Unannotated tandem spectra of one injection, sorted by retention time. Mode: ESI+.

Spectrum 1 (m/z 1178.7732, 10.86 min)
226.9509 : 1000
294.9388 : 221
362.9249 : 526
430.9120 : 908
498.8384 : 146
498.9004 : 550
566.8293 : 180
566.8826 : 406
634.8757 : 310
702.8623 : 388
770.8245 : 187
770.8673 : 146
838.8455 : 118
906.8339 : 175

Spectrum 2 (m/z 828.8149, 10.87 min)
158.9673 : 146
200.9468 : 88
216.9189 : 141
218.9183 : 89
226.9053 : 68
226.9522 : 1000
270.9805 : 80
294.9311 : 58
336.9284 : 60
337.9246 : 53
352.8993 : 98
362.9226 : 63
420.8901 : 70
430.9206 : 56

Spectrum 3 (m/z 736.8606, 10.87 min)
134.0199 : 40
158.9443 : 50
158.9663 : 131
200.9498 : 64
226.9498 : 1000
228.9494 : 43
270.9790 : 76
294.9314 : 109
362.9211 : 158
430.9123 : 93
498.9063 : 56

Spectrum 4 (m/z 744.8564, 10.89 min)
158.9684 : 143
200.9523 : 1000
226.9523 : 517
227.9620 : 64
268.9523 : 85
270.9750 : 432
336.9293 : 534
375.2170 : 74
404.9118 : 287
472.9044 : 162
473.9237 : 68
474.9388 : 72
540.8860 : 66
608.8572 : 68

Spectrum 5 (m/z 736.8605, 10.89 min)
158.9641 : 147
200.9495 : 78
226.9525 : 1000
228.9531 : 51
270.9840 : 85
294.9367 : 114
329.0270 : 43
362.9283 : 291
430.9149 : 251
498.9012 : 45
499.9143 : 42
566.8897 : 54

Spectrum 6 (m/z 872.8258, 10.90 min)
158.9623 : 177
200.9508 : 101
226.9013 : 57
226.9502 : 1000
294.9385 : 161
362.9254 : 516
396.8619 : 48
396.8849 : 42
430.8384 : 66
430.9228 : 404
431.9157 : 44
472.8973 : 65
498.9052 : 113
566.8882 : 99

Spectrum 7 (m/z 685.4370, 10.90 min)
107.9635 : 150
158.9650 : 156
200.9574 : 111
219.0087 : 52
226.9509 : 313
270.9728 : 77
280.9840 : 97
336.9315 : 53
353.2304 : 55
685.4302 : 1000

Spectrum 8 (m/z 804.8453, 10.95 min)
158.9650 : 191
200.9523 : 94
226.9499 : 1000
270.9667 : 43
294.9310 : 120
336.9306 : 46
362.8675 : 68
362.9262 : 328
396.9028 : 56
430.9127 : 187
463.2124 : 51
498.9084 : 117
566.8912 : 57

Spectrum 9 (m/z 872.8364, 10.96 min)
158.9659 : 195
226.9139 : 84
226.9500 : 1000
270.9813 : 90
294.9158 : 61
294.9385 : 135
362.9250 : 414
430.9094 : 474
462.8361 : 71
498.9051 : 143
566.8909 : 71
567.8973 : 71
634.8746 : 127
702.8573 : 74

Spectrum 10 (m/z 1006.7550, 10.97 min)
158.9622 : 240
200.9543 : 97
226.9510 : 1000
227.9535 : 106
256.9542 : 69
270.9723 : 99
294.9374 : 185
295.9402 : 66
362.8910 : 68
362.9257 : 508
430.9104 : 541
460.8502 : 68
498.8831 : 96
566.8860 : 105

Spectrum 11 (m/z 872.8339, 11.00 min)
158.9548 : 82
200.9487 : 89
226.9506 : 1000
227.9549 : 86
228.9609 : 68
294.8940 : 73
294.9373 : 111
362.9212 : 359
430.9084 : 382
498.9000 : 137
566.8576 : 114
634.8793 : 78
702.8381 : 91
770.8483 : 95

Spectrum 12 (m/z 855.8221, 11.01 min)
158.9622 : 279
176.0638 : 82
226.9505 : 1000
227.9551 : 120
242.9214 : 90
243.9395 : 225
270.9780 : 150
311.9373 : 89
312.0338 : 131
362.9287 : 219
379.9242 : 103
430.9097 : 99
447.9009 : 151
472.9074 : 83

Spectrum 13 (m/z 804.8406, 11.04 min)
158.9617 : 152
200.9516 : 128
226.9509 : 1000
227.9566 : 110
269.9880 : 52
270.9828 : 72
294.9402 : 192
310.9323 : 55
362.9225 : 309
430.9073 : 285
437.1609 : 55
498.8962 : 104
566.8819 : 71
634.8611 : 55

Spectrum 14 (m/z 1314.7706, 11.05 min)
226.9524 : 1000
294.9408 : 99
362.9254 : 292
430.9169 : 422
431.9141 : 108
498.9070 : 360
566.8914 : 271
634.8776 : 273
702.8646 : 383
770.8575 : 267
838.8534 : 195
906.8497 : 108
974.7997 : 110
1042.7897 : 110

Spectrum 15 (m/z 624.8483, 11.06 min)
158.9633 : 293
200.9540 : 197
216.9193 : 106
218.9212 : 78
226.9504 : 330
294.9446 : 60
415.9655 : 46
418.9780 : 53
475.9914 : 79
477.9869 : 61
540.0101 : 107
541.0128 : 54
622.0303 : 1000
623.0193 : 287

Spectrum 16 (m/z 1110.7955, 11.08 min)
158.9590 : 124
226.9495 : 721
294.9349 : 90
362.9237 : 492
363.9300 : 81
430.9156 : 1000
498.9028 : 263
499.8986 : 97
566.8942 : 221
634.8073 : 58
634.8756 : 235
702.8708 : 120
770.8469 : 89
838.8453 : 61

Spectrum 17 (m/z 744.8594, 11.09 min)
135.0016 : 161
158.9650 : 129
189.0137 : 65
200.9519 : 1000
201.9952 : 78
218.9192 : 55
226.9517 : 354
268.9512 : 86
270.9797 : 227
294.9359 : 63
336.9225 : 274
362.9223 : 65
404.9288 : 68
472.9225 : 75

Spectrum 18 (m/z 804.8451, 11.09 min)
158.9619 : 126
226.9129 : 117
226.9509 : 1000
294.9283 : 144
362.9222 : 367
430.8585 : 57
430.9142 : 234
498.8960 : 97
566.8663 : 56

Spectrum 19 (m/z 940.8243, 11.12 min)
158.9643 : 227
200.9433 : 68
226.9527 : 1000
294.9458 : 116
362.9193 : 404
363.9228 : 67
430.9048 : 475
437.1800 : 63
498.8960 : 235
566.8922 : 100
598.8666 : 56
634.8842 : 139
702.8566 : 73
770.8524 : 132

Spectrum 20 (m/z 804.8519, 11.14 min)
158.9429 : 44
158.9658 : 173
200.9513 : 49
226.8974 : 60
226.9516 : 1000
243.9425 : 81
270.9832 : 65
294.9323 : 100
362.9197 : 211
430.9130 : 232
437.1783 : 45
498.8934 : 79
566.8894 : 56
634.8746 : 49

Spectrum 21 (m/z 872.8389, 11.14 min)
158.9612 : 172
200.9500 : 62
226.9073 : 84
226.9519 : 1000
227.9544 : 41
243.9396 : 44
294.9401 : 79
362.9208 : 190
430.9145 : 122
498.9091 : 96

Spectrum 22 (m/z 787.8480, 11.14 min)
158.9299 : 94
158.9621 : 148
216.9240 : 94
226.9523 : 1000
242.9351 : 61
243.8928 : 71
243.9325 : 216
244.9775 : 117
310.9301 : 120
312.0440 : 149
362.9135 : 56
379.9072 : 72
430.8769 : 76
430.9164 : 92

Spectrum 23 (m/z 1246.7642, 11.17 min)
158.9651 : 107
226.9521 : 742
362.9270 : 417
430.9088 : 1000
431.9215 : 122
498.7924 : 91
498.8959 : 529
566.8781 : 480
634.8797 : 333
702.8526 : 337
770.8497 : 339
838.8440 : 188
906.8138 : 130
1043.8024 : 92

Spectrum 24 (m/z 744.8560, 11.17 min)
134.9970 : 203
158.9656 : 190
200.9507 : 1000
226.9503 : 610
268.9500 : 57
270.9300 : 77
270.9741 : 443
336.9212 : 354
336.9959 : 80
338.9294 : 57
341.0412 : 52
362.9031 : 58
377.2302 : 56
404.9152 : 103

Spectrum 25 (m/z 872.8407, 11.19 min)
226.9091 : 75
226.9524 : 1000
227.9542 : 63
294.9193 : 92
294.9469 : 81
362.9291 : 300
430.9103 : 235
431.9113 : 49
464.9016 : 43
498.9096 : 108
566.8025 : 45
566.8668 : 62
702.8694 : 68
838.8294 : 48

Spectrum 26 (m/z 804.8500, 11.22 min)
158.9615 : 75
200.9380 : 52
226.9516 : 1000
294.9367 : 83
362.9235 : 197
430.9142 : 149
498.9066 : 45
566.8850 : 67
634.8694 : 65

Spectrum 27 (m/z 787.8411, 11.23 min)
158.9676 : 135
200.9509 : 117
226.9499 : 1000
243.9442 : 250
244.9800 : 110
270.9825 : 95
294.9372 : 108
299.1203 : 70
311.9281 : 131
312.0481 : 71
362.9312 : 93
430.9214 : 65
447.9013 : 66
472.9004 : 76

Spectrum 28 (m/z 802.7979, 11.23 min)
158.9668 : 217
216.9263 : 44
226.9510 : 1000
227.9495 : 53
270.9872 : 45
294.9300 : 90
362.9261 : 208
430.9032 : 106
498.9020 : 48
566.8985 : 81

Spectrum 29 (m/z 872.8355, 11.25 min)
158.9649 : 103
200.9521 : 79
226.8912 : 83
226.9526 : 1000
265.9626 : 65
294.9350 : 214
362.9247 : 460
363.9297 : 117
430.9066 : 358
431.9168 : 81
464.8771 : 88
472.9089 : 102
498.9037 : 132
702.8702 : 81

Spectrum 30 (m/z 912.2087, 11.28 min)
158.9655 : 208
200.9487 : 128
226.9494 : 1000
227.9542 : 199
228.9581 : 125
294.9362 : 125
300.9927 : 90
336.9136 : 97
362.9263 : 312
430.9107 : 226
435.1626 : 83
502.8755 : 77
566.8855 : 97
912.2098 : 448

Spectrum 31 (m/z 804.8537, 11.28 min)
158.9604 : 58
200.9595 : 53
226.9492 : 1000
227.9527 : 96
268.9673 : 42
270.9743 : 40
294.9448 : 105
362.9319 : 332
430.9043 : 219
462.8631 : 49
498.9027 : 66
566.8737 : 42
566.9253 : 42
634.8500 : 45

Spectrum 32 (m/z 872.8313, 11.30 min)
158.9645 : 127
226.9507 : 1000
227.9565 : 107
270.9815 : 157
294.9410 : 108
327.0385 : 65
336.9306 : 112
362.9235 : 429
430.9077 : 362
498.9046 : 252
566.8926 : 189
702.8526 : 92
770.8321 : 108
838.8445 : 63

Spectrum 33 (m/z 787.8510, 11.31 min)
135.0010 : 100
158.9618 : 187
200.9524 : 102
226.8972 : 76
226.9510 : 1000
243.9391 : 232
244.9738 : 96
270.9775 : 98
294.9292 : 82
310.9225 : 120
336.9162 : 85
362.9240 : 162
430.9011 : 92
447.8934 : 94

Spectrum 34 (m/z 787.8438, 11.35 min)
158.9613 : 141
200.9572 : 110
226.9495 : 1000
243.9361 : 179
244.9760 : 104
270.9742 : 92
311.9316 : 85
312.0436 : 69
313.0658 : 73
362.9224 : 252
375.9252 : 65
379.8993 : 87
380.9423 : 87
430.9093 : 104

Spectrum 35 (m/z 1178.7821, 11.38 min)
158.9620 : 167
226.9498 : 966
294.9365 : 203
362.8702 : 110
362.9246 : 380
430.9153 : 1000
498.9019 : 687
499.8987 : 113
566.8092 : 115
566.8912 : 297
634.8784 : 426
702.7708 : 103
702.8600 : 300
770.8521 : 179

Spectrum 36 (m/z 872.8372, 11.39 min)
158.9706 : 108
226.9507 : 1000
227.9128 : 47
265.9567 : 49
270.9795 : 117
294.9352 : 118
362.9270 : 402
430.9093 : 385
431.9004 : 51
465.1889 : 47
472.9034 : 72
498.9003 : 147
566.8733 : 48
702.8533 : 46

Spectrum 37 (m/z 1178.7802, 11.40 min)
158.9547 : 90
226.9509 : 896
294.9413 : 164
362.9211 : 478
430.8544 : 124
430.9133 : 1000
431.9070 : 89
498.8245 : 97
498.8985 : 722
566.8877 : 431
634.8341 : 185
634.8777 : 239
702.8638 : 253
770.8495 : 192

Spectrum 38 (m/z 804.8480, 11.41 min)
158.9670 : 88
226.9512 : 1000
227.9366 : 47
228.9503 : 41
270.9818 : 83
294.9415 : 202
362.8838 : 62
362.9255 : 282
394.8740 : 52
430.9192 : 218
498.9037 : 110
566.8488 : 42

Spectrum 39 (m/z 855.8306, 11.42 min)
135.0034 : 72
158.9635 : 189
226.9509 : 1000
243.9405 : 346
270.9781 : 64
294.9475 : 84
311.9244 : 81
312.0450 : 66
313.1172 : 55
327.2267 : 51
362.9210 : 237
379.9327 : 57
430.9033 : 135
447.8940 : 68

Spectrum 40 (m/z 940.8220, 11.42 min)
158.9670 : 222
197.9807 : 45
226.9483 : 1000
269.9919 : 44
270.9729 : 90
294.9307 : 105
336.9226 : 50
362.9260 : 285
430.8911 : 174
431.9099 : 60
498.8943 : 136
540.8815 : 59
566.8751 : 46
770.8627 : 49

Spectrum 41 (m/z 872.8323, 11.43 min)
158.9640 : 96
226.9498 : 1000
227.9578 : 64
270.9762 : 75
294.9347 : 116
362.9215 : 201
430.9171 : 272
431.9143 : 43
498.9057 : 211
499.9013 : 41
566.8853 : 65

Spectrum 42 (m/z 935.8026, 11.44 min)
134.9994 : 52
158.9620 : 130
226.9510 : 1000
227.9547 : 61
270.9651 : 48
294.9306 : 131
320.8802 : 47
336.9367 : 95
362.9257 : 225
367.1076 : 46
430.9062 : 173
437.1765 : 52
456.9659 : 52
634.8785 : 69

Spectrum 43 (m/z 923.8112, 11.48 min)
158.9609 : 99
200.9504 : 74
226.9515 : 1000
227.9589 : 116
243.9415 : 158
294.9407 : 116
311.9285 : 74
312.0071 : 92
315.0199 : 58
362.9231 : 126
379.9285 : 73
430.9089 : 188
447.9016 : 142
566.8978 : 53

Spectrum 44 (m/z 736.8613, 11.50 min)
158.9596 : 167
226.9517 : 1000
227.9581 : 54
294.9349 : 90
362.9268 : 233
396.9392 : 47
430.9087 : 180
498.8963 : 64
566.8836 : 62
634.8621 : 71

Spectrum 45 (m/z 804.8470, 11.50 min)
134.9992 : 45
158.9649 : 228
200.9521 : 72
226.9516 : 1000
227.9470 : 45
294.9406 : 76
362.9281 : 180
430.9167 : 193
498.9040 : 48
566.8922 : 68

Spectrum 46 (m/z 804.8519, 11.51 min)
158.9656 : 70
226.9530 : 1000
227.9492 : 40
270.9701 : 62
294.9370 : 55
362.9258 : 212
363.9308 : 88
430.9167 : 219
431.9122 : 45
566.8979 : 60

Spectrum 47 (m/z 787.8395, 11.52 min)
158.9427 : 81
158.9656 : 353
175.0276 : 76
200.9359 : 78
226.9508 : 1000
228.9587 : 66
242.9624 : 54
243.9413 : 318
294.8770 : 60
311.9124 : 58
312.0305 : 100
334.9342 : 60
379.9165 : 98
430.9197 : 87

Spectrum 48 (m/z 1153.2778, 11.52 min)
226.9507 : 1000
269.9943 : 90
362.9292 : 192
363.9452 : 91
430.9120 : 208
472.9049 : 118
474.9355 : 203
498.8984 : 138
540.8453 : 104
540.8826 : 121
608.8768 : 157
1151.2147 : 107
1151.3093 : 276
1153.2847 : 346

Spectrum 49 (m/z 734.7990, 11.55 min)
158.9644 : 349
226.9514 : 1000
227.9610 : 73
294.9322 : 57
362.9299 : 129
430.9120 : 41
498.8890 : 43

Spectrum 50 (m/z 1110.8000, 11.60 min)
135.0032 : 76
158.9659 : 73
226.9522 : 833
270.9795 : 75
294.9343 : 146
362.9323 : 616
430.9127 : 1000
431.9044 : 73
498.9030 : 364
566.8959 : 445
634.8683 : 184
702.8251 : 106
702.8686 : 162
770.8719 : 94

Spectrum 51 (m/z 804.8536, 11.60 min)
158.9647 : 278
200.9558 : 54
226.9528 : 1000
270.9726 : 67
294.9333 : 61
327.9909 : 47
362.9284 : 209
430.9119 : 141
498.9076 : 56

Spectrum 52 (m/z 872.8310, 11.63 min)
158.9652 : 150
226.9520 : 1000
227.9579 : 62
294.9389 : 104
362.9275 : 307
404.9168 : 44
430.8587 : 47
430.9152 : 252
498.8776 : 81
566.8947 : 79
573.1108 : 45
702.8693 : 106

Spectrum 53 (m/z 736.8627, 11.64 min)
158.9647 : 331
176.0725 : 45
200.9439 : 108
226.9525 : 1000
228.9568 : 67
294.9392 : 240
298.0132 : 56
326.9287 : 45
362.9264 : 222
363.9241 : 47
430.9116 : 312
498.8987 : 124
566.9065 : 67
670.5535 : 57

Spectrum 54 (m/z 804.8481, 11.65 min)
158.9635 : 190
200.9579 : 57
226.9494 : 1000
228.9560 : 42
270.9818 : 56
294.9395 : 130
362.8412 : 42
362.9166 : 277
430.9075 : 207
431.9034 : 42
498.9007 : 138
566.8836 : 109
702.8467 : 51

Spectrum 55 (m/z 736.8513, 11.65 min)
158.9644 : 228
226.9523 : 1000
294.9359 : 96
362.9176 : 147
430.9094 : 96
498.8920 : 45

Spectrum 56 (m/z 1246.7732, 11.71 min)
158.9676 : 173
226.9482 : 1000
362.8676 : 141
362.9203 : 387
430.9171 : 551
498.8999 : 473
499.9318 : 113
566.8828 : 338
634.8765 : 458
702.7928 : 138
702.8539 : 216
703.8741 : 160
770.8438 : 274
838.7714 : 115

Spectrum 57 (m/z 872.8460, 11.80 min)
158.9609 : 152
226.9529 : 1000
294.9406 : 95
362.8659 : 45
362.9213 : 387
363.8984 : 44
430.9084 : 387
447.8988 : 65
466.2223 : 40
498.9016 : 202
530.9404 : 56
566.8979 : 109
634.8466 : 70
702.8533 : 59

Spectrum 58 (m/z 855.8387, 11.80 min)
135.0001 : 54
158.9611 : 160
226.9496 : 1000
227.9511 : 71
243.9391 : 204
294.9276 : 85
311.0067 : 62
311.8930 : 60
311.9200 : 59
362.9308 : 251
379.9118 : 68
430.9213 : 126
444.9341 : 61
447.8969 : 112

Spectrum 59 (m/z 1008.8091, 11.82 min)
134.9940 : 91
158.9635 : 94
226.9517 : 1000
270.9664 : 90
294.9099 : 80
362.9202 : 340
394.9840 : 71
430.9038 : 454
460.8815 : 90
498.9043 : 216
566.8317 : 100
566.9017 : 175
634.8700 : 141
702.8463 : 112

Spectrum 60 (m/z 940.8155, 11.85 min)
158.9643 : 137
200.9508 : 42
226.9468 : 1000
294.9083 : 41
294.9346 : 133
336.9274 : 42
362.9219 : 233
430.9184 : 268
431.9307 : 45
498.8963 : 69
566.8936 : 45
702.8376 : 49

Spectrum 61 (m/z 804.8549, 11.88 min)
158.9631 : 164
200.9568 : 105
226.9523 : 1000
227.9549 : 60
243.9424 : 62
294.8861 : 83
294.9412 : 154
362.9248 : 388
363.9275 : 65
430.9136 : 185
447.9059 : 60
498.8987 : 91
566.8965 : 61
634.8807 : 80

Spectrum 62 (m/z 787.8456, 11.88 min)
135.0061 : 71
158.9662 : 313
176.0521 : 72
176.0652 : 84
226.9523 : 1000
227.9472 : 113
243.9435 : 206
294.9323 : 100
312.0432 : 91
336.9131 : 68
362.9209 : 231
430.9196 : 112
449.9145 : 77
515.8965 : 72

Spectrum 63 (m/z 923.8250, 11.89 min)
158.9660 : 151
200.9453 : 74
226.9508 : 1000
243.9174 : 107
243.9447 : 162
310.9991 : 77
311.9352 : 134
315.0095 : 76
362.9321 : 282
380.9533 : 83
430.8813 : 91
430.9201 : 156
447.9076 : 181
498.8521 : 75

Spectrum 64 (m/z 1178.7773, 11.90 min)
158.9649 : 98
226.9500 : 847
270.9783 : 86
294.9334 : 79
362.9195 : 390
430.9142 : 1000
431.8978 : 93
498.9036 : 359
566.8837 : 410
567.8867 : 67
634.8750 : 310
702.8564 : 234
770.8607 : 172
838.8201 : 123

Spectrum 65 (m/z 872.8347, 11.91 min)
158.9577 : 57
226.9490 : 1000
270.9714 : 90
294.9373 : 167
362.9305 : 369
430.9118 : 449
448.9541 : 53
474.9363 : 54
498.8678 : 87
498.9015 : 184
566.8859 : 130
598.8906 : 63
634.8719 : 102
702.8421 : 72

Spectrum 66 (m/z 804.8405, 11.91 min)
158.9431 : 68
158.9670 : 196
226.9508 : 1000
227.9543 : 40
294.9372 : 164
326.9435 : 48
362.9223 : 297
364.9168 : 41
397.0195 : 42
430.9131 : 254
566.9082 : 41
634.8676 : 68

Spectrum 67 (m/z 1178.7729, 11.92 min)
158.9553 : 132
226.9505 : 1000
270.9787 : 103
294.9328 : 169
362.9300 : 509
430.9068 : 956
431.9194 : 92
498.8973 : 428
566.8858 : 306
567.8943 : 93
634.8744 : 292
702.8643 : 372
770.8271 : 159
906.8376 : 98

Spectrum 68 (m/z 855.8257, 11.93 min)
135.0008 : 162
158.9602 : 173
200.9510 : 112
226.9481 : 1000
243.9419 : 179
294.9297 : 92
294.9585 : 67
311.9157 : 67
312.0416 : 146
336.9222 : 82
362.9200 : 267
379.9055 : 156
430.9153 : 119
447.8881 : 120

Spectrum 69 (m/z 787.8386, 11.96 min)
158.9415 : 54
158.9618 : 224
200.9494 : 85
226.9502 : 1000
227.9504 : 65
243.9371 : 252
269.9992 : 86
294.9297 : 75
312.0462 : 56
315.0382 : 63
362.9191 : 129
379.9060 : 61
430.9048 : 57
447.9010 : 85

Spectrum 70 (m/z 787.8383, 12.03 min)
158.9370 : 53
158.9644 : 251
175.9544 : 60
177.0445 : 89
200.9519 : 96
226.9512 : 1000
243.9407 : 230
245.0670 : 58
294.9473 : 53
311.9195 : 83
312.0364 : 60
362.9295 : 155
379.9202 : 60
430.9055 : 64

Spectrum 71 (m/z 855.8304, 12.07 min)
158.9633 : 120
200.9585 : 130
226.9530 : 1000
243.9413 : 196
270.9800 : 98
294.9429 : 97
311.0005 : 91
311.9009 : 83
311.9340 : 90
362.9266 : 201
379.9166 : 156
430.8657 : 86
430.9049 : 109
447.9052 : 138

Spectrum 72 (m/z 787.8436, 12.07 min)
158.9682 : 213
200.9462 : 90
226.8978 : 62
226.9502 : 1000
232.9151 : 54
243.9350 : 173
294.9360 : 77
310.9233 : 54
312.0414 : 86
336.9281 : 70
362.9244 : 146
379.9130 : 114
430.9061 : 56
447.9077 : 76

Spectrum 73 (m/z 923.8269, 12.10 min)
158.9611 : 152
200.9497 : 113
226.9541 : 1000
243.9441 : 119
244.9838 : 94
294.9409 : 128
310.9353 : 100
311.9347 : 81
362.9279 : 332
378.9175 : 153
379.9176 : 143
430.9186 : 279
447.8983 : 223
515.8715 : 96

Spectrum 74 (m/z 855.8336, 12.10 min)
158.9582 : 185
200.9501 : 65
216.9250 : 52
226.9535 : 1000
243.9396 : 172
270.9758 : 57
294.9402 : 109
310.9240 : 68
311.9343 : 57
362.9316 : 173
379.9234 : 76
404.9267 : 71
420.8833 : 68
430.9171 : 102

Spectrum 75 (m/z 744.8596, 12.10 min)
158.9654 : 132
200.9539 : 1000
226.9515 : 373
265.9618 : 56
268.9439 : 61
270.9757 : 225
336.8833 : 97
336.9244 : 539
362.9217 : 69
404.9069 : 126
472.8349 : 58
472.8773 : 68
472.9070 : 59
515.8991 : 67

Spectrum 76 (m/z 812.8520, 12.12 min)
135.0058 : 118
158.9610 : 138
184.0743 : 83
200.9525 : 1000
226.9501 : 542
243.9296 : 74
270.9738 : 186
272.0365 : 59
336.8502 : 53
336.9279 : 309
404.8715 : 62
404.9180 : 79
472.8900 : 62
583.8823 : 75

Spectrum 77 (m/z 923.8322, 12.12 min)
158.9669 : 203
200.9529 : 114
226.9516 : 1000
242.9504 : 53
243.9476 : 193
245.9392 : 55
294.9421 : 75
310.9266 : 68
311.9380 : 112
362.9200 : 154
378.9105 : 109
379.9208 : 109
430.9202 : 135
447.9046 : 147

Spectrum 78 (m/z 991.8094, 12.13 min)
158.9647 : 248
226.9525 : 1000
243.9470 : 208
294.9429 : 59
336.9266 : 89
352.8551 : 77
362.9268 : 181
378.9177 : 172
430.9077 : 128
437.1900 : 58
447.9158 : 142
498.8841 : 60
515.8974 : 107
583.8817 : 66

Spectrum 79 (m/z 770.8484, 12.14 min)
158.9636 : 193
200.9498 : 44
226.9512 : 1000
227.9554 : 59
294.9370 : 93
362.9193 : 170

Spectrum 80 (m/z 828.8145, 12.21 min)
158.9622 : 186
184.0747 : 104
200.9519 : 71
216.9233 : 342
218.9209 : 107
226.9504 : 1000
294.9413 : 66
352.9011 : 272
354.8977 : 71
362.9250 : 160
420.8870 : 133
422.8842 : 70
430.9109 : 100
560.2597 : 125

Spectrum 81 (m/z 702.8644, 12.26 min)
158.9630 : 209
184.0739 : 188
226.9512 : 1000
227.9552 : 43
294.9367 : 45
362.9260 : 94
430.9143 : 59

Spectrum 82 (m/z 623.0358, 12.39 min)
331.9579 : 79
333.9517 : 78
393.9696 : 197
413.9787 : 203
415.9726 : 118
455.9901 : 195
457.9638 : 79
476.0024 : 153
477.9898 : 372
540.0063 : 748
540.9844 : 81
541.0141 : 86
558.0146 : 234
623.0344 : 1000

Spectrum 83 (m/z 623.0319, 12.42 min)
331.9540 : 130
351.9598 : 110
393.9724 : 299
413.9773 : 190
415.9702 : 158
455.9862 : 250
457.9679 : 79
475.9943 : 243
477.9331 : 93
477.9860 : 374
540.0060 : 979
541.0269 : 77
558.0190 : 303
623.0319 : 1000

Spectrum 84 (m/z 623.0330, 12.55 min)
287.9475 : 82
329.9587 : 85
331.9526 : 104
351.9609 : 84
393.9691 : 276
413.9693 : 149
415.9694 : 147
455.9897 : 214
475.9939 : 234
477.9879 : 371
540.0071 : 1000
541.0050 : 122
558.0171 : 335
623.0309 : 877

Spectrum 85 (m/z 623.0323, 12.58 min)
331.9542 : 129
351.9634 : 88
393.9683 : 209
413.9739 : 120
415.9681 : 136
455.9879 : 194
457.9827 : 74
475.9948 : 228
477.9894 : 398
540.0081 : 1000
541.0084 : 128
558.0185 : 347
559.0239 : 72
623.0336 : 905

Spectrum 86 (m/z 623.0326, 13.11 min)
287.9501 : 96
289.9445 : 82
331.9529 : 125
351.9588 : 90
393.9712 : 265
413.9768 : 144
415.9723 : 172
455.9859 : 222
475.9931 : 243
477.9892 : 399
540.0067 : 1000
541.0110 : 126
558.0168 : 359
623.0328 : 971

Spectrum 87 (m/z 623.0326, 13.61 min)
289.9437 : 60
331.9531 : 110
351.9578 : 96
393.9703 : 225
413.9778 : 139
415.9742 : 156
455.9874 : 227
457.9799 : 68
475.9954 : 261
477.9903 : 454
540.0056 : 1000
541.0154 : 125
558.0151 : 330
623.0330 : 885

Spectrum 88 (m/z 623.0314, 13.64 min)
289.9438 : 84
331.9521 : 129
351.9606 : 101
393.9689 : 226
413.9769 : 155
415.9715 : 155
455.9861 : 213
457.9869 : 80
475.9925 : 287
477.9887 : 429
540.0062 : 1000
541.0031 : 120
558.0144 : 333
623.0302 : 911

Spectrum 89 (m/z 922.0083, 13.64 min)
107.9712 : 68
622.0463 : 76
690.8862 : 60
781.9136 : 62
791.0424 : 56
922.0155 : 1000

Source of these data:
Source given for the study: animalia
MS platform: maXis
Preparation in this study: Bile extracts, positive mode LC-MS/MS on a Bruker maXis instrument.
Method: positive mode LC-MS/MS, maXis
Material: bile
Data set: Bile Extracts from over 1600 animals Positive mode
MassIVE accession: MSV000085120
